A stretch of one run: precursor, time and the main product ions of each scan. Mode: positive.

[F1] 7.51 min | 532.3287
strong (>30%): 311.2939 532.3286
medium (5-30%): 102.0913 312.2975 408.3447
weak (<5%): 313.2998

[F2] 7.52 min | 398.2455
strong (>30%): 398.2448
weak (<5%): 133.9745 184.0695 297.2807 311.2921 396.2315

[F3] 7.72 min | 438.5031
strong (>30%): 438.5036
medium (5-30%): 98.9833 155.0082 184.0726 341.3068 342.3071
weak (<5%): 125.0002 186.2216 313.2752 376.1923

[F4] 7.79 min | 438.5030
strong (>30%): 438.5037
medium (5-30%): 86.0986 98.9840 155.0105 184.0719 341.3072
weak (<5%): 123.1180 125.0003 243.0851 342.3131

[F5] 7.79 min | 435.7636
strong (>30%): 145.1027 155.0098 159.1149 184.0721 311.3001 341.3068
medium (5-30%): 124.9999 271.0840 392.1942 393.1910

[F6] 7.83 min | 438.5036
strong (>30%): 438.5029
medium (5-30%): 98.9845 184.0707 341.3041
weak (<5%): 86.0997 155.0083 163.0150 253.0730 311.2922

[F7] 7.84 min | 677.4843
strong (>30%): 184.0725 677.4818
weak (<5%): 185.0755 341.3071 675.4482

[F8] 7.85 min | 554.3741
strong (>30%): 554.3730
weak (<5%): 184.0748 369.3354 551.3479 552.3484

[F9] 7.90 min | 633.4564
strong (>30%): 633.4574
medium (5-30%): 184.0723
weak (<5%): 226.9525 353.2688

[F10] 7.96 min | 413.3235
strong (>30%): 413.3243
medium (5-30%): 311.2943 312.2976
weak (<5%): 184.0717

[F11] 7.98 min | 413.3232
strong (>30%): 413.3244
medium (5-30%): 311.2931 312.2976
weak (<5%): 184.0728 217.1046 311.2432 313.2999

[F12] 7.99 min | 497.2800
strong (>30%): 441.2184 497.2775
medium (5-30%): 140.0694 184.0728 442.2166 494.5670 495.2733 495.3216
weak (<5%): 443.2334

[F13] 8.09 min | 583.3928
strong (>30%): 583.3943
weak (<5%): 104.1059 117.0902 184.0703 389.2520 447.2912 448.2883

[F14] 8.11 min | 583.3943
strong (>30%): 583.3934
weak (<5%): 117.0916 184.0751 581.2770

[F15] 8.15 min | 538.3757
strong (>30%): 339.3260 340.3276
medium (5-30%): 184.0725 339.2768 439.3399 497.2784 538.3798

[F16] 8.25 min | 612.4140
strong (>30%): 612.4154
medium (5-30%): 184.0723

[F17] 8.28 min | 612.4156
strong (>30%): 612.4152
weak (<5%): 145.1018 184.0722

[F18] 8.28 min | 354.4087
strong (>30%): 184.0723 354.4094
medium (5-30%): 125.0010 264.2681 265.2717

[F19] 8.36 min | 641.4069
strong (>30%): 641.4077
medium (5-30%): 639.3919
weak (<5%): 146.9821 184.0724 556.3606 560.3396 638.3919 638.4697 639.3203 639.4612

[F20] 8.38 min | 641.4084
strong (>30%): 641.4066
medium (5-30%): 639.3937
weak (<5%): 119.0827 134.0581 184.0731 339.3309 341.3026 638.3870 638.4577

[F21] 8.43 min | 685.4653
strong (>30%): 685.4638
medium (5-30%): 184.0703 683.4484
weak (<5%): 317.2059 335.2165 337.2724 373.2383 391.2503 682.4384

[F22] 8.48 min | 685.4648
strong (>30%): 685.4632
medium (5-30%): 184.0721
weak (<5%): 317.2086 333.2015 335.2098 347.1599 353.2319 391.2462 682.4399 683.4314

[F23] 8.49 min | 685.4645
strong (>30%): 685.4637
medium (5-30%): 184.0715 317.2056
weak (<5%): 333.2029 335.2170 347.1711 353.2274 391.2449 682.4330 683.4366

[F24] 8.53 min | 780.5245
strong (>30%): 184.0718
medium (5-30%): 185.0759 780.5201
weak (<5%): 146.9814 595.4670 599.4645 721.4399 723.4617 764.5281 778.5353

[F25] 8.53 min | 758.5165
strong (>30%): 184.0720
medium (5-30%): 185.0750 758.5103
weak (<5%): 740.5294 756.5535

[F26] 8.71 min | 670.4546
strong (>30%): 670.4550
medium (5-30%): 622.0255
weak (<5%): 117.0877 184.0710 226.9479 447.2996 667.4276 668.4171

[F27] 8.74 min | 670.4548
strong (>30%): 670.4561
weak (<5%): 117.0919 175.1359 184.0684 389.2449 505.3293 622.0269 623.0356 667.4261 668.4045

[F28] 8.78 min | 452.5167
strong (>30%): 452.5186
medium (5-30%): 184.0714
weak (<5%): 184.8881

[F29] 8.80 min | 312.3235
strong (>30%): 312.3241
medium (5-30%): 88.0756

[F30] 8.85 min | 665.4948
strong (>30%): 665.4946
medium (5-30%): 184.0718 622.0212
weak (<5%): 317.2059 353.2219 623.0279 645.4625 662.4246 663.4611

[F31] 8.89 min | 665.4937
strong (>30%): 665.4941
medium (5-30%): 184.0735 622.0295 663.4767
weak (<5%): 226.9488 353.2264 644.7661 663.4100 663.9551

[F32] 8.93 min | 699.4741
strong (>30%): 699.4758
medium (5-30%): 184.0707
weak (<5%): 117.0896 175.1314 311.2934 563.3777 621.4117 664.4285 664.9319 691.3918

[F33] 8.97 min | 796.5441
strong (>30%): 184.0713
medium (5-30%): 613.4779 737.4722 780.5526 794.5351 795.0364 796.5417
weak (<5%): 185.0750 614.4811 738.4719

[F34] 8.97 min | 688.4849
strong (>30%): 685.4614 686.4633
medium (5-30%): 175.1333 184.0707 333.1990 353.2212 389.2495 447.2938 505.3345 688.4822

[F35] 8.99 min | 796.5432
strong (>30%): 184.0711
medium (5-30%): 613.4786 614.4800 737.4689 738.4767 780.5476 794.5348 795.0376 796.5445
weak (<5%): 146.9799

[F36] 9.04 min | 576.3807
strong (>30%): 576.3851
medium (5-30%): 537.3066
weak (<5%): 144.0738 184.0725 417.2155 529.3391

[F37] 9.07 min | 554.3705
strong (>30%): 554.3698
medium (5-30%): 145.1009
weak (<5%): 90.9761 119.0853 158.9619 159.1155 216.9161 226.9482 551.3212 551.6329

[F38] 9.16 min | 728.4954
strong (>30%): 728.4932
medium (5-30%): 184.0706 585.5198
weak (<5%): 146.9798 341.2993 361.2678 362.2747 542.4856 544.4996 668.4936

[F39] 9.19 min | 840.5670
strong (>30%): 184.0712
medium (5-30%): 657.5024 658.5076 781.4960 782.4992 840.5706
weak (<5%): 185.0741 655.4850 779.4796 838.5492

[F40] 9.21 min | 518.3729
strong (>30%): 361.1894 417.2518
medium (5-30%): 305.1267 362.1932 418.2548 473.3139 474.3154
weak (<5%): 249.0636 306.1322 451.3714

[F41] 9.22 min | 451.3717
strong (>30%): 451.3718
medium (5-30%): 184.0681

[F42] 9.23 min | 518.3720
strong (>30%): 361.1886 417.2520
medium (5-30%): 305.1260 362.1929 418.2556 473.3153 474.3161
weak (<5%): 249.0652 306.1296 363.1949

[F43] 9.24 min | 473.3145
strong (>30%): 305.1268 361.1888
medium (5-30%): 249.0640 306.1318 362.1924 417.2504
weak (<5%): 184.8866 363.1936

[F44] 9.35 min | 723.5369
strong (>30%): 146.9791 337.2706 540.4730 541.4739 664.4636 665.4608 723.5315
medium (5-30%): 339.2845 359.2574 361.2700

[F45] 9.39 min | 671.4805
strong (>30%): 671.4800
medium (5-30%): 335.2149 668.7744 669.1058 669.4415 669.7711
weak (<5%): 184.0711 226.9460 391.2433 392.2413

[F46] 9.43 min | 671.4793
strong (>30%): 671.4810
medium (5-30%): 184.0703 335.2167 668.7748 669.1049 669.4413 669.7794
weak (<5%): 265.9638 391.2411 668.4563

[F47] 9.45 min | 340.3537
strong (>30%): 340.3533
medium (5-30%): 88.0754 338.3387
weak (<5%): 71.0865

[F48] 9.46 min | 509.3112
strong (>30%): 509.3086
medium (5-30%): 508.3200 509.2251

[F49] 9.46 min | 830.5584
strong (>30%): 184.0708 647.4962 830.5592
medium (5-30%): 146.9794 185.0723 625.5161 648.4977 771.4883 772.4892 828.5336

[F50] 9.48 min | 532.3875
strong (>30%): 375.2043 431.2666 487.3301
medium (5-30%): 158.9597 226.9482 263.0765 319.1435 376.2090 432.2650 488.3319

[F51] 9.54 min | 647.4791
strong (>30%): 647.4799
medium (5-30%): 335.2176 625.0749 625.7430 644.4584 645.4611
weak (<5%): 158.9625 391.2391 624.7432 625.4081

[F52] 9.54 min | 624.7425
strong (>30%): 622.0227
medium (5-30%): 539.9999 623.0256
weak (<5%): 393.9661 455.9814 475.9884 477.9835 558.0089 624.7424

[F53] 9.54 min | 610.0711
strong (>30%): 184.0711 610.0704
medium (5-30%): 200.9491 252.8763 277.2170 282.2741 310.3020 311.3089 565.5649 608.4615

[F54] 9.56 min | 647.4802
strong (>30%): 645.4568 647.4764
medium (5-30%): 158.9625 226.9477 335.2140 624.7454 625.0785 644.3825 644.4485

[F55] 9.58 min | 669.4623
strong (>30%): 669.4625
medium (5-30%): 158.9626 226.9488 333.1954 622.0157
weak (<5%): 335.2207 337.2652 339.2841 389.2251 391.2385

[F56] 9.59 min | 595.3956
strong (>30%): 595.3882
medium (5-30%): 158.9610 184.0703 184.8857 226.9473 252.8741 265.9590 320.8584

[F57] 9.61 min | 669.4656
strong (>30%): 669.4628
medium (5-30%): 158.9618 226.9491 227.1238 333.1971 622.0201
weak (<5%): 389.2252 390.2265 592.4885 593.4871

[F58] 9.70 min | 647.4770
strong (>30%): 644.0884 644.4242 647.4773
medium (5-30%): 335.2174 644.7573 645.0912 645.4297
weak (<5%): 226.9437 313.2679 645.3682

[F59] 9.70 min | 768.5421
strong (>30%): 184.0696 341.2991 627.5257 628.5298
medium (5-30%): 226.9470 361.2701 362.9228 625.5088 629.5356 766.5035

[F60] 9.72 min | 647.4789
strong (>30%): 644.4239 647.4780
medium (5-30%): 335.2156 644.0879 644.7578 645.0985
weak (<5%): 158.9634 226.9473 645.3633 645.4255

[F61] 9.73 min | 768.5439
strong (>30%): 184.0709 341.2985 627.5290 628.5302
medium (5-30%): 158.9615 203.1763 226.9469 342.3027 361.2674 629.5344

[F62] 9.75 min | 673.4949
strong (>30%): 673.4945
medium (5-30%): 335.2126 670.4666 671.4732
weak (<5%): 184.0700 226.9467 265.9574 333.1961 339.2901 391.2378

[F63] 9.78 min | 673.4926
strong (>30%): 673.4935
medium (5-30%): 335.2152 391.2431 670.4615 671.4751
weak (<5%): 158.9585 184.0701 200.9535 226.9507 265.9597

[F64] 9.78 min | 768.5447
strong (>30%): 341.3001 627.5278 628.5296
medium (5-30%): 158.9621 184.0712 203.1750 226.9474 342.3025 625.5176 629.5314

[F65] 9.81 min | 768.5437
strong (>30%): 341.2986 627.5254 628.5296
medium (5-30%): 184.0701 226.9469 330.2738 342.3042 625.5135 626.5136 629.5383

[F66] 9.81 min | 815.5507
strong (>30%): 184.0697 815.5524
medium (5-30%): 759.4424 812.5064 813.5101
weak (<5%): 164.0057 185.0722 207.9961 226.9468 761.4519

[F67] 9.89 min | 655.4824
strong (>30%): 655.4832
medium (5-30%): 158.9640 653.4262 653.6722
weak (<5%): 226.9460 283.2557 319.2205

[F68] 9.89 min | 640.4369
strong (>30%): 640.4399
medium (5-30%): 145.0979 226.9492 313.2656 614.7390 637.5306 638.5323
weak (<5%): 284.2656 638.7267

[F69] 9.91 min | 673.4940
strong (>30%): 671.4816 673.4941
medium (5-30%): 335.2135
weak (<5%): 119.0851 129.9852 226.9445 265.9578 333.1966 391.2422 648.7601

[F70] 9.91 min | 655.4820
strong (>30%): 655.4821
medium (5-30%): 158.9602 216.9203 218.9199 226.9467 375.2423 653.4078
weak (<5%): 283.2605 653.6593

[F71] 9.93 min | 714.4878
strong (>30%): 255.2260 283.2589 312.2857 714.4907
medium (5-30%): 284.2603 340.3127 573.4781 577.5116 645.4638 712.4685

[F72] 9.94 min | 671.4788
strong (>30%): 671.4777
medium (5-30%): 333.2002
weak (<5%): 129.9839 158.9594 226.9482 335.2137 339.2873 389.2236 648.7667 669.4350

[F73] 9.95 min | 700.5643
strong (>30%): 264.2638
medium (5-30%): 184.0681 226.9481 252.2661 265.2677 282.2733 362.9185 520.5016 697.4840 698.4892

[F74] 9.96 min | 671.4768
strong (>30%): 671.4774
medium (5-30%): 226.9486 333.1939
weak (<5%): 129.9854 158.9581 265.9565 334.1990 389.2233 649.1016 649.4288

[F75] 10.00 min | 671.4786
strong (>30%): 671.4804
medium (5-30%): 226.9464 333.1996 648.7706 649.0967
weak (<5%): 90.9763 158.9601 265.9566 389.2224 669.4581

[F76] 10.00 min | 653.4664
strong (>30%): 653.4681
medium (5-30%): 226.9457 317.2052
weak (<5%): 158.9641 184.8855 243.9390 318.2089 373.2318 374.2286 634.4138

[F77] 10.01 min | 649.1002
strong (>30%): 646.4688 649.0961
medium (5-30%): 158.9609 184.8859 226.9460 317.2066 337.2684 373.2307 645.4573 647.4711

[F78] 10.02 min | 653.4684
strong (>30%): 653.4672
medium (5-30%): 158.9619 226.9481 317.2040 373.2282
weak (<5%): 318.2083 634.0836 634.4315 650.7505 651.4319

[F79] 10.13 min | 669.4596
strong (>30%): 226.9488 669.4597
medium (5-30%): 129.9861 158.9625 265.9615 311.2916 333.1972 362.9209 389.2226 622.0233

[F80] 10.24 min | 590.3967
strong (>30%): 587.5417 590.3975
medium (5-30%): 90.9757 158.9607 184.8837 216.9181 218.9126 226.9461 252.8712 588.5432

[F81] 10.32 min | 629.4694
strong (>30%): 629.4670
medium (5-30%): 158.9609 226.9483 317.2031 558.4788
weak (<5%): 90.9762 129.9840 216.9194 373.2237 559.4819

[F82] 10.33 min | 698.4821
strong (>30%): 158.9613 226.9474 698.4830
medium (5-30%): 90.9756 265.9607 294.9346 362.9185 559.4904 629.4742 695.4393

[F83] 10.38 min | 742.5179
strong (>30%): 255.2277 283.2582 311.2906 340.3165 742.5197
medium (5-30%): 226.9471 284.2613 312.2875 368.3474 618.5384

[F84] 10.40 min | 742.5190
strong (>30%): 255.2294 283.2596 311.2888 340.3181 742.5214
medium (5-30%): 226.9494 265.9585 284.2636 312.2876 603.5278

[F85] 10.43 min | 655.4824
strong (>30%): 655.4849
medium (5-30%): 158.9615 216.9193 226.9483 317.2077 373.2325 653.4379
weak (<5%): 243.9388 265.9629 638.4036

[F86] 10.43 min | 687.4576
strong (>30%): 687.4557
medium (5-30%): 90.9755 158.9626 184.0717 216.9212 218.9172 226.9480 685.4430

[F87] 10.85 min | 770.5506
strong (>30%): 226.9494 283.2603 311.2915 340.3180 368.3477 770.5515
medium (5-30%): 284.2625 312.2927 362.9212 369.3513

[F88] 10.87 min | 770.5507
strong (>30%): 226.9488 283.2585 311.2925 340.3171 770.5523
medium (5-30%): 158.9626 284.2631 312.2920 362.9232 368.3500

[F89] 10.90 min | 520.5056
strong (>30%): 264.2646
medium (5-30%): 158.9619 216.9195 252.2659 253.2671 265.2688 282.2752
weak (<5%): 90.9748 184.8849

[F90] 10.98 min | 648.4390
strong (>30%): 648.4393
medium (5-30%): 158.9610 226.9478
weak (<5%): 90.9768 129.9877 200.9480 216.9169 243.9395 265.9588 304.9634

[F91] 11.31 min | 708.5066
strong (>30%): 495.2631 551.3265 552.3275 607.3884 608.3897 663.4502 664.4554
medium (5-30%): 265.9612 439.1989 496.2669

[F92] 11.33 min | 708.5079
strong (>30%): 495.2631 551.3253 552.3280 607.3881 608.3903 663.4503 664.4546
medium (5-30%): 439.2003 496.2672 665.4598

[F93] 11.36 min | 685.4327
strong (>30%): 685.4331

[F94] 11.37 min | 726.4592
strong (>30%): 685.4329 686.4365
medium (5-30%): 687.4397

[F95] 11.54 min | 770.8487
strong (>30%): 226.9493
medium (5-30%): 158.9629 227.9517 265.9611 294.9381 362.9246 430.9099
weak (<5%): 90.9756 129.9868 727.4664

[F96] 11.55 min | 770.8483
strong (>30%): 226.9496
medium (5-30%): 158.9631 265.9616 362.9258 430.9110
weak (<5%): 90.9773 227.9540 228.9530 294.9351 498.8987

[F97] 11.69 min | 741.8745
strong (>30%): 226.9488 265.9602
medium (5-30%): 129.9876 158.9634 197.9735 266.9604 313.2729 362.9198 401.9396 599.4990

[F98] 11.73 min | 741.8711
strong (>30%): 226.9496 265.9597
medium (5-30%): 129.9860 158.9639 197.9749 266.9606 333.9479 362.9260 401.9358 599.4996

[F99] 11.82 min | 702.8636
strong (>30%): 226.9504
medium (5-30%): 90.9770 158.9625 294.9368 362.9257 430.9129
weak (<5%): 129.9878 227.9542 265.9598

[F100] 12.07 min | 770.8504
strong (>30%): 226.9500
medium (5-30%): 158.9621 164.0080 294.9386 362.9253 430.9127 727.4624
weak (<5%): 227.9534 626.5195 627.5261

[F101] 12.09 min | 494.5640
strong (>30%): 90.9767 158.9633 494.5665
medium (5-30%): 226.9505 492.5507
weak (<5%): 242.2864

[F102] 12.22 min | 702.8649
strong (>30%): 226.9504
medium (5-30%): 90.9772 158.9638 184.0722 227.9541 362.9254 430.9125
weak (<5%): 294.9390

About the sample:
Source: Mus musculus
Acquired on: impact
Study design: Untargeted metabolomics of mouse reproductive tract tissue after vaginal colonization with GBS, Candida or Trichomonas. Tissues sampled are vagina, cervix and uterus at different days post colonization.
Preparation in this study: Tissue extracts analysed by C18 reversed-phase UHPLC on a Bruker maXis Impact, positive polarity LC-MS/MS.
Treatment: Trichomonas colonization
Method: C18 RP-UHPLC positive maXis Impact
Material: uterus
